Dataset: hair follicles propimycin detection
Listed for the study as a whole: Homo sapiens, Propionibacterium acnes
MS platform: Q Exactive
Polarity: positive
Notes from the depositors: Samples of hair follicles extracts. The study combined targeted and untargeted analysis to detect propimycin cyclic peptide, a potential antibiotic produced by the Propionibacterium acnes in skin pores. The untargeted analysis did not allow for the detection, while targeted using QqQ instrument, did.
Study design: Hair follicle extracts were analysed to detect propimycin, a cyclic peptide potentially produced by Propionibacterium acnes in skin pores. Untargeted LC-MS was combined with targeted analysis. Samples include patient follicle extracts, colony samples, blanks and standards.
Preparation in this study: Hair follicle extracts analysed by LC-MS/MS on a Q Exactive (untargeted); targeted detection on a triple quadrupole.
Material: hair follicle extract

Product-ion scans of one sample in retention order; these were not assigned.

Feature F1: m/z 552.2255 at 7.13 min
peak_list = [(119.086,12),(250.253,15),(264.268,37),(278.284,17),(455.136,1000),(456.139,256),(457.143,32),(473.147,114),(474.151,26),(496.162,46),(497.166,11),(511.199,16),(513.273,11)]

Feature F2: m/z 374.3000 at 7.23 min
peak_list = [(81.071,9),(83.086,7),(85.102,9),(95.086,12),(109.102,11),(123.118,10),(194.096,204),(333.146,50),(334.149,13),(357.309,11),(374.303,1000)]

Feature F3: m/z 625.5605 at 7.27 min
peak_list = [(77.006,34),(79.021,26),(81.070,42),(83.086,34),(85.101,32),(93.037,16),(95.016,270),(95.086,68),(96.995,34),(97.101,24),(99.026,66),(109.101,35),(113.027,15),(117.037,1000),(118.041,38),(119.035,20),(135.047,174),(239.238,16),(369.318,24),(447.347,42),(569.533,26),(625.559,53)]

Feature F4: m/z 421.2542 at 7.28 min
peak_list = [(87.044,16),(89.060,11),(90.977,667),(95.086,10),(137.019,11),(192.081,16),(301.211,28),(353.267,1000),(354.270,244),(355.274,30),(375.249,22)]

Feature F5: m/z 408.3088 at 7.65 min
peak_list = [(81.019,1000),(94.026,384),(95.035,40),(108.042,102),(122.058,69),(136.073,109),(150.089,132),(164.105,163),(178.120,155),(192.136,115),(206.152,129),(220.168,35),(221.175,266),(222.179,57),(236.162,92),(248.162,74),(250.178,911),(251.181,152),(266.173,260),(267.176,43),(362.303,38),(406.293,41)]

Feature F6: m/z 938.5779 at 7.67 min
peak_list = [(81.019,61),(94.026,25),(164.105,11),(178.120,13),(206.151,13),(221.175,28),(236.162,39),(250.178,107),(251.181,14),(266.172,39),(362.302,10),(419.183,74),(420.186,17),(553.175,37),(553.256,1000),(554.260,395),(555.263,48)]

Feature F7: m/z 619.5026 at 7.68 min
peak_list = [(81.019,24),(94.026,12),(164.921,28),(262.178,1000),(263.181,166),(264.184,13),(266.172,30),(276.193,17),(290.209,18),(374.303,161),(375.307,43),(376.317,16),(392.314,13),(419.361,59),(420.364,20),(573.497,14)]

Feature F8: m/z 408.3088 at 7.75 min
peak_list = [(81.019,1000),(82.022,25),(94.026,396),(95.035,38),(108.042,98),(122.058,79),(136.073,120),(137.082,24),(150.089,141),(164.105,160),(178.120,177),(179.126,29),(192.136,103),(206.152,133),(220.167,42),(221.175,244),(222.179,51),(236.162,85),(248.162,58),(250.178,718),(251.181,122),(266.173,112)]

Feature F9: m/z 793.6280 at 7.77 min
peak_list = [(81.019,653),(94.026,242),(108.042,60),(122.058,54),(136.073,79),(150.089,124),(164.105,108),(178.120,120),(192.136,83),(206.152,136),(220.167,125),(221.175,384),(222.181,79),(236.162,499),(237.165,65),(248.162,71),(249.169,43),(250.178,1000),(251.181,153),(266.172,302),(267.176,41),(362.303,126)]

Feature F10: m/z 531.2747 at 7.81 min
peak_list = [(83.049,15),(91.054,30),(107.049,246),(108.053,17),(111.044,20),(119.086,1000),(120.089,102),(133.065,152),(134.068,17),(135.080,12),(149.060,124),(150.063,10),(156.139,13),(163.112,27),(167.070,23),(235.148,12),(237.164,23),(263.127,17),(447.347,12)]

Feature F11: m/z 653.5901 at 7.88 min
peak_list = [(77.006,36),(81.070,47),(85.101,35),(95.016,287),(95.086,67),(96.995,40),(99.026,63),(109.101,34),(117.037,1000),(118.039,33),(135.047,186),(165.031,120),(241.063,33),(297.124,44),(337.024,34),(353.188,128),(447.347,36),(525.169,30),(581.252,80),(637.342,212),(638.346,71),(653.591,39)]

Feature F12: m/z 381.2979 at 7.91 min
peak_list = [(109.101,118),(381.298,1000)]

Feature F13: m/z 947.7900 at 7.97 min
peak_list = [(81.071,11),(184.076,13),(219.177,14),(259.169,66),(313.277,24),(381.299,105),(382.307,14),(589.480,1000),(590.484,485),(591.378,85),(591.498,49)]

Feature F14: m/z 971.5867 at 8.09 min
peak_list = [(165.052,11),(219.174,20),(259.169,31),(299.161,15),(301.177,32),(369.204,55),(370.208,13),(385.199,46),(443.241,58),(444.244,15),(459.235,23),(489.247,18),(529.277,80),(530.281,28),(647.405,13),(677.399,12),(693.398,83),(694.402,39),(719.413,34),(720.413,18),(915.529,11),(971.586,1000)]

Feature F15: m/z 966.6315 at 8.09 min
peak_list = [(188.083,17),(203.107,137),(204.110,18),(259.169,1000),(260.172,186),(447.346,10)]

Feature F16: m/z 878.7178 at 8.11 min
peak_list = [(83.049,27),(86.097,109),(104.107,14),(107.049,35),(125.000,51),(146.982,16),(149.060,23),(163.112,74),(184.073,1000),(185.077,49),(219.175,39),(415.175,105),(416.179,33),(471.238,70),(472.241,26),(527.300,69),(528.304,29),(563.228,28),(581.239,24),(619.290,19),(675.351,20),(819.622,14)]

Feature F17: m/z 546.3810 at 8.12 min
peak_list = [(81.070,12),(105.070,15),(107.049,38),(119.086,69),(133.065,380),(134.068,41),(149.060,33),(177.091,1000),(178.094,125),(528.476,12)]

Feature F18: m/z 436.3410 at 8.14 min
peak_list = [(81.019,885),(89.060,195),(94.026,614),(108.043,153),(122.058,81),(133.086,74),(136.074,153),(150.089,247),(164.105,208),(178.120,126),(192.136,231),(195.125,60),(206.152,330),(220.168,175),(234.183,169),(249.207,145),(264.194,169),(276.193,98),(278.209,1000),(279.212,176),(294.204,316),(303.120,90)]

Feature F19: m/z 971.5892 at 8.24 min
peak_list = [(219.175,82),(220.181,19),(259.169,55),(301.177,30),(317.172,58),(369.204,67),(385.199,71),(387.222,19),(405.333,92),(443.241,63),(459.245,21),(489.246,27),(529.281,28),(589.480,29),(647.406,25),(677.419,23),(693.398,101),(694.398,49),(719.412,36),(888.500,52),(917.499,52),(971.586,1000)]

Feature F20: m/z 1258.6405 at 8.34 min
peak_list = [(147.117,47),(159.080,57),(213.164,48),(215.143,128),(223.052,563),(224.055,60),(241.062,92),(271.205,203),(279.114,330),(280.117,42),(297.124,52),(335.176,190),(397.060,85),(433.153,73),(453.122,263),(454.125,55),(509.185,561),(510.188,137),(565.247,286),(566.251,82),(621.310,1000),(622.313,351)]

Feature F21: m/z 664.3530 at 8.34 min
peak_list = [(147.117,131),(215.143,77),(223.052,397),(224.055,65),(241.062,66),(244.997,89),(271.205,108),(279.114,188),(280.118,50),(335.177,102),(377.091,52),(397.060,52),(433.154,175),(453.123,137),(454.126,51),(509.185,294),(510.189,127),(565.248,134),(566.251,68),(621.311,1000),(622.314,458),(623.317,68)]

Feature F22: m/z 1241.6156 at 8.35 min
peak_list = [(83.049,48),(147.117,121),(159.080,48),(215.143,85),(223.052,356),(224.055,36),(241.062,59),(244.997,86),(271.205,114),(279.114,182),(321.028,47),(335.177,92),(377.091,55),(397.060,44),(433.154,195),(434.157,36),(453.122,130),(509.185,267),(510.188,64),(565.248,115),(621.310,1000),(622.314,353)]

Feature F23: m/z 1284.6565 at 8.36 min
peak_list = [(147.117,42),(159.081,18),(215.143,38),(223.052,145),(241.062,26),(244.997,29),(271.205,56),(279.114,88),(321.028,19),(335.177,53),(377.092,22),(397.060,23),(433.154,99),(434.157,16),(453.123,82),(509.185,195),(510.188,48),(565.248,90),(566.252,26),(621.311,1000),(622.314,328),(623.317,35)]

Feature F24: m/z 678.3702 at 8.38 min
peak_list = [(159.081,116),(190.123,127),(215.143,172),(223.052,745),(241.063,140),(271.205,302),(279.114,448),(335.176,311),(337.024,86),(397.061,138),(433.155,96),(453.122,417),(495.267,104),(504.405,492),(505.405,286),(506.407,93),(509.185,1000),(565.249,487),(581.244,181),(621.311,999),(622.316,123),(637.303,87)]

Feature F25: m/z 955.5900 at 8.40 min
peak_list = [(89.061,42),(219.176,72),(220.182,15),(259.172,20),(260.177,17),(301.177,73),(309.282,14),(356.865,10),(369.203,95),(427.252,15),(443.250,47),(473.259,15),(677.400,75),(678.422,39),(689.511,11),(703.421,33),(704.434,16),(737.492,10),(955.581,1000)]

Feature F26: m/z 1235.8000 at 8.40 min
peak_list = [(615.496,410),(616.498,169),(617.505,17),(643.293,1000),(644.297,324),(645.297,29),(684.322,12),(1089.640,15),(1090.641,11)]

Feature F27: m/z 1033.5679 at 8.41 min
peak_list = [(89.061,31),(109.102,31),(163.114,15),(189.018,27),(219.174,55),(259.173,14),(301.141,94),(302.146,19),(309.284,28),(411.351,28),(412.355,35),(413.216,47),(413.266,955),(414.270,243),(621.324,44),(627.329,33),(643.143,29),(643.193,32),(643.293,1000),(644.197,14),(644.296,392),(645.299,54)]

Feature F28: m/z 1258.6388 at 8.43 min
peak_list = [(147.117,50),(159.081,49),(215.143,127),(223.052,571),(224.055,59),(241.063,84),(271.205,201),(279.114,327),(280.118,47),(297.124,55),(335.177,188),(336.180,46),(397.060,86),(433.154,86),(453.123,323),(454.125,79),(509.185,651),(510.189,181),(565.249,279),(566.252,95),(621.311,1000),(622.314,391)]

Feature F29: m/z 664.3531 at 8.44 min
peak_list = [(83.049,33),(147.117,87),(215.143,60),(223.052,265),(224.055,42),(241.063,40),(244.997,57),(271.205,82),(279.114,135),(321.028,37),(335.177,82),(377.092,38),(433.154,136),(453.123,112),(454.127,38),(509.185,252),(510.189,89),(565.248,119),(566.253,52),(621.311,1000),(622.314,443),(623.318,57)]

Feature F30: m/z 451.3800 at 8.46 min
peak_list = [(81.071,7),(85.102,5),(89.060,9),(95.087,15),(97.102,9),(107.086,5),(109.103,14),(114.092,7),(149.134,7),(228.104,5),(237.223,6),(451.376,1000)]
